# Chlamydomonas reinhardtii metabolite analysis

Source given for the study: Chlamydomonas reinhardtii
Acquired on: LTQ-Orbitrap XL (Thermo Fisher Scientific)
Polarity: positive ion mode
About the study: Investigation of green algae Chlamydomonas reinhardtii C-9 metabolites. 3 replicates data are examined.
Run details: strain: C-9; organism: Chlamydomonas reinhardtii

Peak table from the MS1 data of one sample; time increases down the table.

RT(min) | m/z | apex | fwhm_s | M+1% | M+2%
35.07 | 415.9497 | 1.9e5 | 16 | - | -
35.07 | 810.3792 | 1.8e5 | 32 | - | -
35.07 | 378.0432 | 1.4e5 | 17 | - | -
35.07 | 810.9543 | 1.4e5 | 57 | - | -
35.07 | 1118.1149 | 1.3e5 | 43 | - | -
35.07 | 151.0352 | 1.3e5 | 15 | - | -
35.07 | 615.4035 | 1.2e5 | 20 | 32 | -
35.07 | 235.1751 | 1.2e5 | 29 | - | -
35.07 | 1215.6202 | 1.1e5 | 16 | - | -
35.07 | 838.9253 | 1.1e5 | 42 | - | -
35.07 | 816.6586 | 1.1e5 | 12 | - | -
35.07 | 920.8263 | 1.0e5 | 33 | - | -
35.07 | 235.1845 | 1.0e5 | 34 | - | -
35.07 | 376.0463 | 8.8e4 | 23 | - | -
35.07 | 844.9039 | 7.4e4 | 25 | 58 | -
35.07 | 1215.3689 | 7.4e4 | 10 | 188 | -
35.07 | 1118.6163 | 7.0e4 | 47 | - | -
35.07 | 1620.1566 | 6.9e4 | 29 | 116 | -
35.07 | 810.3458 | 6.4e4 | 25 | 95 | -
35.07 | 1226.5833 | 5.8e4 | 14 | - | -
35.07 | 469.3535 | 5.5e4 | 10 | - | -
35.07 | 921.1597 | 5.3e4 | 12 | - | -
35.07 | 1113.8766 | 5.1e4 | 52 | - | -
35.07 | 802.9027 | 5.1e4 | 16 | - | -
35.07 | 610.3020 | 4.8e4 | 54 | - | -
35.07 | 810.4756 | 4.5e4 | 27 | - | -
35.07 | 435.1444 | 3.6e4 | 38 | - | -
35.07 | 1167.1906 | 3.0e4 | 21 | - | -
35.07 | 378.0113 | 3.0e4 | 14 | - | -
35.10 | 1283.3100 | 7.7e4 | 38 | - | -
35.10 | 236.1777 | 7.1e4 | 15 | - | -
35.10 | 1452.8119 | 5.6e4 | 40 | - | -
35.10 | 1290.9699 | 5.3e4 | 16 | - | -
35.10 | 1447.1141 | 5.1e4 | 36 | 206 | -
35.10 | 1105.5274 | 4.7e4 | 16 | - | -
35.10 | 996.9576 | 4.2e4 | 31 | - | -
35.10 | 309.9845 | 4.0e4 | 16 | - | -
35.10 | 1093.5391 | 3.4e4 | 42 | - | -
35.10 | 327.1788 | 3.3e4 | 12 | - | -
35.10 | 1163.5382 | 3.3e4 | 12 | - | -
35.16 | 984.9698 | 1.8e5 | 40 | 120 | -
35.16 | 958.3905 | 1.5e5 | 40 | - | -
35.16 | 541.9486 | 1.4e5 | 42 | - | -
35.16 | 471.1907 | 1.3e5 | 10 | - | -
35.16 | 844.4574 | 1.2e5 | 38 | - | -
35.16 | 549.2701 | 1.2e5 | 25 | - | -
35.16 | 1283.9788 | 9.6e4 | 16 | - | -
35.16 | 878.3733 | 9.3e4 | 73 | - | -
35.16 | 150.0760 | 9.1e4 | 14 | - | -
35.16 | 1620.4900 | 7.0e4 | 16 | 71 | -
35.16 | 852.3905 | 6.9e4 | 12 | - | -
35.16 | 1222.7698 | 6.8e4 | 12 | 99 | -
35.16 | 1196.5877 | 5.5e4 | 14 | 97 | -
35.16 | 612.2086 | 5.0e4 | 16 | - | -
35.16 | 984.3117 | 4.9e4 | 38 | - | -
35.16 | 1088.8799 | 4.8e4 | 29 | - | -
35.16 | 1185.6487 | 4.7e4 | 54 | - | -
35.16 | 1197.9232 | 4.2e4 | 36 | - | -
35.16 | 580.5914 | 4.2e4 | 27 | - | -
35.16 | 1912.1061 | 4.0e4 | 16 | - | -
35.16 | 595.2654 | 3.7e4 | 40 | - | -
35.16 | 939.8748 | 3.6e4 | 40 | - | -
35.16 | 867.4360 | 3.5e4 | 23 | - | -
35.16 | 915.1658 | 3.5e4 | 16 | - | -
35.16 | 886.8865 | 3.4e4 | 40 | - | -
35.16 | 409.9989 | 3.4e4 | 33 | - | -
35.16 | 1104.8589 | 3.1e4 | 23 | - | -
35.16 | 1167.5238 | 3.1e4 | 14 | - | -
35.16 | 351.1132 | 3.0e4 | 27 | - | -
35.19 | 1491.0438 | 3.5e4 | 31 | - | -
35.19 | 1095.8262 | 3.2e4 | 33 | - | -
35.23 | 1104.7057 | 1.7e5 | 40 | - | -
35.23 | 743.3667 | 6.9e4 | 40 | - | -
35.23 | 545.9439 | 5.1e4 | 40 | - | -
35.23 | 411.9959 | 4.6e4 | 38 | - | -
35.23 | 609.2335 | 3.8e4 | 16 | - | -
35.23 | 1119.1168 | 3.7e4 | 40 | - | -
35.23 | 893.9437 | 3.4e4 | 22 | - | -
35.27 | 1087.5449 | 9.0e4 | 36 | 125 | -
35.27 | 848.8773 | 6.8e4 | 44 | - | -
35.27 | 815.9070 | 6.7e4 | 36 | 66 | -
35.27 | 583.6330 | 5.5e4 | 27 | - | -
35.27 | 669.9655 | 5.3e4 | 36 | 70 | -
35.27 | 1490.7945 | 4.4e4 | 15 | - | -
35.27 | 1363.7675 | 3.7e4 | 28 | - | -
35.27 | 1114.2108 | 3.6e4 | 38 | - | -
35.34 | 1006.9521 | 4.2e4 | 19 | 68 | -
35.34 | 664.3052 | 4.0e4 | 40 | 74 | -
35.34 | 1100.2027 | 3.9e4 | 36 | - | -
35.34 | 1291.3046 | 3.7e4 | 11 | - | -
35.34 | 1082.5549 | 3.5e4 | 57 | - | -
35.38 | 1284.3117 | 3.7e4 | 54 | - | -
35.41 | 830.0368 | 3.2e4 | 22 | - | -
35.44 | 491.3355 | 1.2e5 | 49 | 34 | -
35.44 | 1088.2133 | 1.0e5 | 40 | - | -
35.44 | 1283.6436 | 9.4e4 | 33 | 19 | -
35.44 | 878.8753 | 8.1e4 | 38 | - | -
35.44 | 810.4660 | 6.0e4 | 21 | 93 | -
35.44 | 1120.5344 | 4.9e4 | 22 | - | -
35.44 | 753.0663 | 4.7e4 | 19 | - | -
35.44 | 564.2910 | 4.2e4 | 33 | - | -
35.44 | 931.3846 | 4.1e4 | 33 | - | -
35.44 | 1095.5748 | 4.0e4 | 28 | - | -
35.44 | 378.0231 | 3.6e4 | 15 | - | -
35.44 | 758.3943 | 3.3e4 | 26 | - | -
35.44 | 1164.5403 | 3.1e4 | 17 | - | -
35.44 | 845.4605 | 3.0e4 | 40 | - | -
35.44 | 667.2393 | 3.0e4 | 31 | - | -
35.48 | 669.6310 | 5.2e4 | 52 | - | -
35.48 | 1290.6370 | 3.7e4 | 50 | - | -
35.48 | 810.5335 | 3.0e4 | 45 | 232 | -
35.48 | 559.6192 | 3.0e4 | 27 | - | -
35.51 | 376.0266 | 5.6e4 | 19 | - | -
35.51 | 554.5909 | 5.2e4 | 38 | 90 | -
35.51 | 609.2415 | 4.2e4 | 54 | - | -
35.55 | 810.3797 | 1.8e5 | 57 | 92 | -
35.55 | 847.3766 | 1.6e5 | 80 | 72 | -
35.55 | 609.2981 | 1.6e5 | 75 | - | -
35.55 | 235.1768 | 1.3e5 | 15 | - | -
35.55 | 870.3890 | 1.2e5 | 24 | 46 | -
35.55 | 742.6982 | 1.1e5 | 9 | - | -
35.55 | 810.3566 | 8.0e4 | 19 | 88 | -
35.55 | 810.4856 | 7.6e4 | 38 | 56 | -
35.55 | 307.9943 | 7.2e4 | 9 | - | -
35.55 | 1120.7301 | 7.2e4 | 15 | - | -
35.55 | 839.3883 | 6.5e4 | 36 | 84 | -
35.55 | 986.4732 | 6.4e4 | 38 | - | -
35.55 | 1112.8741 | 6.2e4 | 15 | 152 | -
35.55 | 810.3366 | 6.0e4 | 38 | - | -
35.55 | 1216.1210 | 6.0e4 | 22 | - | -
35.55 | 1120.8676 | 5.8e4 | 40 | - | -
35.55 | 309.9874 | 5.0e4 | 44 | - | -
35.55 | 609.3262 | 5.0e4 | 87 | - | -
35.55 | 811.9440 | 4.7e4 | 42 | - | -
35.55 | 350.1100 | 4.6e4 | 17 | - | -
35.55 | 1164.0394 | 4.6e4 | 40 | - | -
35.55 | 610.2623 | 4.5e4 | 32 | - | -
35.55 | 350.1251 | 4.4e4 | 44 | - | -
35.55 | 542.2817 | 4.3e4 | 75 | - | -
35.55 | 931.8858 | 4.2e4 | 80 | 73 | -
35.55 | 1282.9751 | 4.0e4 | 33 | - | -
35.55 | 605.3183 | 3.8e4 | 40 | - | -
35.55 | 380.0416 | 3.8e4 | 64 | - | -
35.55 | 1124.7241 | 3.8e4 | 52 | - | -
35.55 | 1240.5399 | 3.7e4 | 61 | - | -
35.55 | 833.8993 | 3.6e4 | 29 | - | -
35.55 | 235.1907 | 3.5e4 | 24 | - | -
35.55 | 811.0360 | 3.5e4 | 19 | - | -
35.55 | 851.8851 | 3.4e4 | 17 | - | -
35.55 | 801.8991 | 3.4e4 | 26 | - | -
35.55 | 1125.8551 | 3.3e4 | 39 | 104 | -
35.55 | 1120.2007 | 3.3e4 | 31 | - | -
35.55 | 811.3561 | 3.2e4 | 17 | - | -
35.59 | 554.5986 | 6.6e4 | 33 | 71 | -
35.63 | 1105.8605 | 4.7e4 | 37 | - | -
35.63 | 1204.5812 | 3.3e4 | 43 | - | -
35.63 | 223.0636 | 3.2e4 | 36 | - | -
35.66 | 811.3812 | 6.4e4 | 49 | - | -
35.66 | 308.0069 | 5.9e4 | 41 | - | -
35.70 | 376.0277 | 3.0e4 | 28 | - | -
35.73 | 810.3887 | 1.2e5 | 30 | - | -
35.73 | 609.2637 | 7.5e4 | 14 | - | -
35.81 | 810.8648 | 4.5e4 | 42 | - | -
35.85 | 839.8900 | 4.9e4 | 24 | - | -
35.89 | 1120.8673 | 4.1e4 | 10 | - | -
35.89 | 605.3180 | 3.6e4 | 35 | - | -
35.93 | 821.1540 | 4.4e4 | 28 | - | -
35.93 | 555.2672 | 3.2e4 | 33 | - | -
35.98 | 743.0326 | 9.7e4 | 12 | - | -
35.98 | 959.3938 | 8.6e4 | 70 | - | -
35.98 | 870.8904 | 8.6e4 | 80 | - | -
35.98 | 1226.5815 | 7.4e4 | 10 | - | -
35.98 | 310.0066 | 7.4e4 | 17 | - | -
35.98 | 1912.1091 | 6.5e4 | 8 | - | -
35.98 | 312.0038 | 6.4e4 | 35 | - | -
35.98 | 670.3004 | 6.2e4 | 15 | - | -
35.98 | 1093.2016 | 6.1e4 | 26 | - | -
35.98 | 1121.1735 | 5.9e4 | 8 | - | -
35.98 | 881.3809 | 5.1e4 | 10 | - | -
35.98 | 1912.6081 | 4.9e4 | 28 | - | -
35.98 | 1121.1987 | 4.4e4 | 22 | - | -
35.98 | 810.5228 | 4.3e4 | 10 | - | -
35.98 | 810.3097 | 3.7e4 | 62 | 82 | -
35.98 | 564.6257 | 3.1e4 | 66 | - | -
36.02 | 310.0042 | 6.2e4 | 40 | - | -
36.02 | 1004.9454 | 4.8e4 | 14 | - | -
36.02 | 1123.6183 | 4.6e4 | 68 | - | -
36.06 | 535.9391 | 7.2e4 | 19 | - | -
36.06 | 810.4878 | 5.9e4 | 89 | 79 | -
36.06 | 1669.3094 | 3.5e4 | 14 | - | -
36.06 | 940.8739 | 3.4e4 | 24 | - | -
36.06 | 892.3714 | 3.3e4 | 59 | - | -
36.06 | 307.9874 | 3.2e4 | 26 | - | -
36.13 | 548.6117 | 4.2e4 | 16 | - | -
36.17 | 609.3145 | 3.2e4 | 53 | - | -
36.21 | 424.9351 | 3.1e4 | 33 | - | -
36.21 | 1204.5807 | 3.0e4 | 30 | - | -
36.24 | 309.9887 | 5.3e4 | 57 | - | -
36.24 | 1912.1076 | 3.6e4 | 12 | - | -
36.24 | 1204.2471 | 3.6e4 | 69 | - | -
36.32 | 810.3841 | 1.3e5 | 18 | 79 | -
36.32 | 609.2578 | 9.1e4 | 55 | 34 | -
36.32 | 810.3650 | 8.1e4 | 44 | - | -
36.32 | 307.9936 | 6.8e4 | 35 | - | -
36.32 | 309.9897 | 6.5e4 | 20 | - | -
36.32 | 1123.6280 | 5.4e4 | 16 | - | -
36.32 | 1224.6805 | 4.4e4 | 16 | - | -
36.32 | 519.7869 | 3.1e4 | 85 | - | -
36.47 | 1137.0355 | 3.6e4 | 16 | - | -
36.52 | 823.9099 | 3.0e4 | 20 | - | -
36.55 | 1004.4447 | 7.0e4 | 104 | - | -
36.59 | 307.9939 | 7.0e4 | 22 | - | -
36.59 | 235.1746 | 4.7e4 | 41 | - | -
36.59 | 572.9130 | 4.3e4 | 11 | - | -
36.63 | 609.2304 | 4.2e4 | 25 | - | -
36.63 | 811.3446 | 3.4e4 | 43 | - | -
36.66 | 810.9525 | 9.4e4 | 18 | - | -
36.66 | 608.2737 | 6.5e4 | 67 | - | -
36.66 | 1123.7379 | 4.0e4 | 135 | 77 | -
36.70 | 915.1665 | 3.1e4 | 20 | - | -
36.70 | 574.3365 | 2.9e4 | 30 | - | -
36.74 | 810.3578 | 4.1e4 | 27 | - | -
36.74 | 1220.5642 | 3.1e4 | 43 | - | -
36.78 | 533.2648 | 1.1e5 | 159 | - | -
36.78 | 810.4607 | 9.6e4 | 25 | 58 | -
36.78 | 563.3394 | 9.1e4 | 74 | - | -
36.78 | 498.2479 | 8.3e4 | 53 | - | -
36.78 | 307.9915 | 6.9e4 | 71 | - | -
36.78 | 810.3422 | 6.4e4 | 80 | - | -
36.78 | 1239.5369 | 5.7e4 | 11 | - | -
36.78 | 1197.5909 | 5.7e4 | 41 | - | -
36.78 | 831.4042 | 5.3e4 | 30 | 93 | -
36.78 | 412.2039 | 4.9e4 | 14 | - | -
36.78 | 308.9976 | 4.8e4 | 18 | - | -
36.78 | 536.2712 | 4.7e4 | 9 | - | -
36.78 | 1911.6069 | 4.2e4 | 37 | - | -
36.78 | 198.7954 | 4.1e4 | 16 | - | -
36.78 | 810.4898 | 3.8e4 | 32 | - | -
36.78 | 1215.8703 | 3.5e4 | 34 | - | -
36.78 | 594.2948 | 3.3e4 | 46 | - | -
36.78 | 1166.8570 | 3.2e4 | 14 | - | -
36.78 | 341.9615 | 3.1e4 | 98 | - | -
36.78 | 1419.1898 | 3.1e4 | 32 | - | -
36.78 | 1005.4449 | 3.0e4 | 16 | - | -
36.78 | 623.2599 | 3.0e4 | 71 | - | -
36.82 | 1197.9236 | 3.1e4 | 46 | - | -
36.82 | 746.3855 | 3.0e4 | 9 | - | -
36.93 | 608.2733 | 3.6e4 | 18 | - | -
36.93 | 1105.7084 | 3.2e4 | 80 | - | -
37.05 | 562.3441 | 5.0e4 | 27 | - | -
37.12 | 415.9493 | 6.4e4 | 123 | - | -
37.20 | 535.6052 | 1.9e5 | 76 | - | -
37.20 | 497.7461 | 1.3e5 | 62 | 10 | -
37.20 | 554.5905 | 4.3e4 | 11 | - | -
37.20 | 995.9555 | 4.2e4 | 53 | 138 | -
37.23 | 810.4405 | 1.8e5 | 41 | - | -
37.23 | 810.3864 | 1.3e5 | 21 | - | -
37.23 | 308.0058 | 1.2e5 | 16 | - | -
37.23 | 1003.9431 | 9.1e4 | 30 | - | -
37.23 | 609.2629 | 9.0e4 | 23 | 38 | -
37.23 | 1123.7190 | 6.8e4 | 37 | - | -
37.23 | 309.9914 | 5.7e4 | 43 | - | -
37.23 | 931.3839 | 5.0e4 | 9 | - | -
37.23 | 1291.3052 | 3.9e4 | 16 | - | -
37.23 | 420.9404 | 3.8e4 | 41 | - | -
37.23 | 1124.6340 | 3.7e4 | 18 | - | -
37.23 | 881.8831 | 3.7e4 | 80 | - | -
37.23 | 1912.1064 | 3.5e4 | 55 | - | -
37.23 | 1087.6805 | 3.2e4 | 73 | - | -
37.23 | 609.2418 | 3.1e4 | 34 | - | -
37.23 | 1128.1952 | 3.1e4 | 11 | - | -
37.23 | 1111.6687 | 3.0e4 | 110 | - | -
37.31 | 483.7485 | 5.0e4 | 18 | - | -
37.35 | 810.3268 | 3.7e4 | 27 | 90 | -
37.35 | 889.8651 | 3.0e4 | 125 | - | -
37.39 | 737.3843 | 3.9e4 | 37 | - | -
37.43 | 1204.9152 | 3.4e4 | 14 | - | -
37.43 | 313.6754 | 3.4e4 | 14 | - | -
37.43 | 609.2340 | 3.3e4 | 27 | - | -
37.54 | 1226.5816 | 3.2e4 | 9 | - | -
37.54 | 498.5791 | 3.1e4 | 34 | - | -
37.62 | 609.2563 | 8.2e4 | 62 | - | -
37.62 | 555.3071 | 6.9e4 | 143 | 30 | -
37.62 | 307.9918 | 6.3e4 | 32 | - | -
37.62 | 406.7152 | 3.9e4 | 34 | - | -
37.62 | 235.1754 | 3.8e4 | 39 | - | -
37.62 | 412.2043 | 3.6e4 | 25 | - | -
37.62 | 815.9065 | 2.9e4 | 28 | - | -
37.65 | 424.6841 | 3.6e4 | 25 | - | -
37.69 | 548.6097 | 1.4e5 | 32 | - | -
37.69 | 456.2385 | 4.1e4 | 73 | - | -
37.73 | 810.3886 | 1.0e5 | 25 | - | -
37.73 | 736.8827 | 9.5e4 | 62 | - | -
37.73 | 533.7665 | 6.1e4 | 101 | - | -
37.73 | 811.4541 | 4.9e4 | 30 | - | -
37.73 | 546.2782 | 4.8e4 | 25 | - | -
37.73 | 810.9861 | 4.5e4 | 41 | - | -
37.73 | 424.9347 | 3.7e4 | 16 | - | -
37.73 | 680.3484 | 3.7e4 | 30 | - | -
37.73 | 810.3088 | 3.6e4 | 25 | 111 | -
37.73 | 567.2528 | 3.1e4 | 95 | - | -
37.73 | 810.5362 | 3.0e4 | 37 | 91 | -
37.73 | 811.3490 | 3.0e4 | 52 | - | -
37.85 | 307.9948 | 5.5e4 | 21 | - | -
37.96 | 310.0057 | 7.1e4 | 34 | - | -
38.00 | 310.0063 | 7.5e4 | 11 | - | -
38.00 | 310.9954 | 3.1e4 | 11 | - | -
38.04 | 830.8924 | 5.9e4 | 11 | - | -
38.04 | 1620.1574 | 5.9e4 | 14 | - | -
38.04 | 491.2564 | 4.6e4 | 11 | 117 | -
38.04 | 1291.3045 | 4.0e4 | 40 | - | -
38.04 | 1621.4930 | 3.5e4 | 11 | - | -
38.08 | 736.3813 | 1.4e5 | 52 | - | -
38.08 | 810.8811 | 1.3e5 | 20 | 55 | -
38.08 | 404.7064 | 1.0e5 | 104 | - | -
38.08 | 808.4062 | 9.8e4 | 127 | - | -
38.08 | 609.2579 | 9.4e4 | 61 | 33 | -
38.08 | 309.9895 | 7.5e4 | 34 | - | -
38.08 | 307.9918 | 6.1e4 | 65 | - | -
38.08 | 554.5983 | 6.1e4 | 13 | - | -
38.08 | 810.4889 | 5.7e4 | 71 | - | -
38.08 | 1622.3271 | 5.0e4 | 16 | - | -
38.08 | 583.2995 | 4.9e4 | 96 | - | -
38.08 | 1123.6234 | 4.8e4 | 95 | - | -
38.08 | 627.3478 | 4.7e4 | 59 | - | -
38.08 | 1121.2023 | 4.5e4 | 11 | - | -
38.08 | 889.3627 | 4.5e4 | 47 | - | -
38.08 | 1197.9244 | 4.0e4 | 11 | - | -
38.08 | 239.9743 | 3.6e4 | 18 | - | -
38.08 | 542.2824 | 3.6e4 | 16 | - | -
38.08 | 271.9447 | 3.3e4 | 16 | - | -
38.08 | 308.0181 | 3.2e4 | 70 | - | -
38.08 | 1225.5803 | 3.2e4 | 20 | - | -
38.08 | 608.2665 | 3.1e4 | 33 | - | -
38.08 | 420.6899 | 3.0e4 | 30 | - | -
38.15 | 810.4684 | 4.3e4 | 87 | - | -
38.19 | 535.9393 | 4.7e4 | 124 | - | -
38.30 | 563.3395 | 7.3e4 | 93 | - | -
38.33 | 810.3357 | 7.6e4 | 22 | 94 | -
38.33 | 830.8915 | 7.2e4 | 52 | - | -
38.33 | 608.2734 | 6.5e4 | 49 | - | -
38.33 | 582.7989 | 5.6e4 | 18 | - | -
38.33 | 820.9036 | 5.4e4 | 22 | - | -
38.33 | 312.0036 | 5.4e4 | 41 | - | -
38.33 | 826.4093 | 5.2e4 | 52 | - | -
38.33 | 609.3245 | 4.7e4 | 34 | - | -
38.33 | 609.2291 | 4.0e4 | 16 | - | -
38.33 | 307.9836 | 3.6e4 | 31 | - | -
38.33 | 1113.5450 | 3.6e4 | 42 | - | -
38.33 | 586.2981 | 3.5e4 | 22 | - | -
38.33 | 309.9799 | 3.4e4 | 18 | - | -
38.33 | 1111.6687 | 3.3e4 | 77 | - | -
38.33 | 1204.2472 | 3.2e4 | 31 | - | -
38.33 | 1105.7089 | 3.0e4 | 63 | - | -
38.33 | 1257.5353 | 3.0e4 | 38 | - | -
38.37 | 307.9937 | 4.9e4 | 9 | - | -
38.41 | 310.0070 | 5.2e4 | 16 | - | -
38.41 | 821.1536 | 3.6e4 | 18 | - | -
38.44 | 810.9696 | 6.7e4 | 38 | - | -
38.44 | 810.8625 | 5.0e4 | 102 | - | -
38.44 | 810.9929 | 4.7e4 | 51 | - | -
38.44 | 567.5873 | 3.4e4 | 72 | - | -
38.48 | 1912.6080 | 5.3e4 | 18 | - | -
38.48 | 1124.7223 | 3.5e4 | 120 | - | -
38.48 | 1121.1725 | 3.2e4 | 18 | - | -
38.48 | 1335.8701 | 3.0e4 | 27 | 54 | -
38.52 | 810.4442 | 1.5e5 | 56 | 41 | -
38.52 | 810.3789 | 1.5e5 | 18 | 80 | -
38.52 | 626.3441 | 1.5e5 | 157 | - | -
38.52 | 985.4715 | 9.5e4 | 16 | 23 | -
38.52 | 1912.1057 | 6.7e4 | 14 | - | -
38.52 | 810.3644 | 5.9e4 | 16 | 80 | -
38.52 | 810.8515 | 5.7e4 | 49 | - | -
38.52 | 1141.6574 | 5.1e4 | 25 | - | -
38.52 | 1197.5902 | 4.7e4 | 22 | - | -
38.52 | 1116.5574 | 4.6e4 | 22 | - | -
38.52 | 542.2817 | 3.7e4 | 18 | - | -
38.52 | 892.8726 | 3.5e4 | 16 | - | -
38.52 | 420.9405 | 3.3e4 | 38 | - | -
38.52 | 1226.0806 | 3.2e4 | 82 | - | -
38.52 | 802.4015 | 3.1e4 | 36 | - | -
38.52 | 610.3054 | 3.1e4 | 72 | - | -
38.56 | 811.4453 | 6.7e4 | 61 | - | -
38.56 | 308.0070 | 6.0e4 | 50 | - | -
38.56 | 310.9949 | 3.0e4 | 27 | - | -
38.59 | 819.9017 | 5.2e4 | 29 | - | -
38.71 | 810.4668 | 7.1e4 | 83 | - | -
38.71 | 308.0173 | 3.0e4 | 59 | - | -
38.75 | 415.9495 | 6.0e4 | 43 | - | -
38.75 | 811.4895 | 3.3e4 | 31 | - | -
38.86 | 1136.5344 | 4.1e4 | 34 | 100 | -
38.90 | 503.9054 | 5.7e4 | 25 | - | -
38.90 | 810.4995 | 4.7e4 | 18 | 97 | -
38.90 | 810.5297 | 4.4e4 | 36 | 57 | -
38.90 | 613.3202 | 4.1e4 | 29 | - | -
38.90 | 563.8373 | 4.0e4 | 77 | - | -
38.90 | 867.9380 | 3.6e4 | 68 | - | -
38.97 | 420.6897 | 5.3e4 | 20 | - | -
38.97 | 889.3931 | 4.1e4 | 16 | - | -
39.01 | 312.0027 | 4.9e4 | 16 | - | -
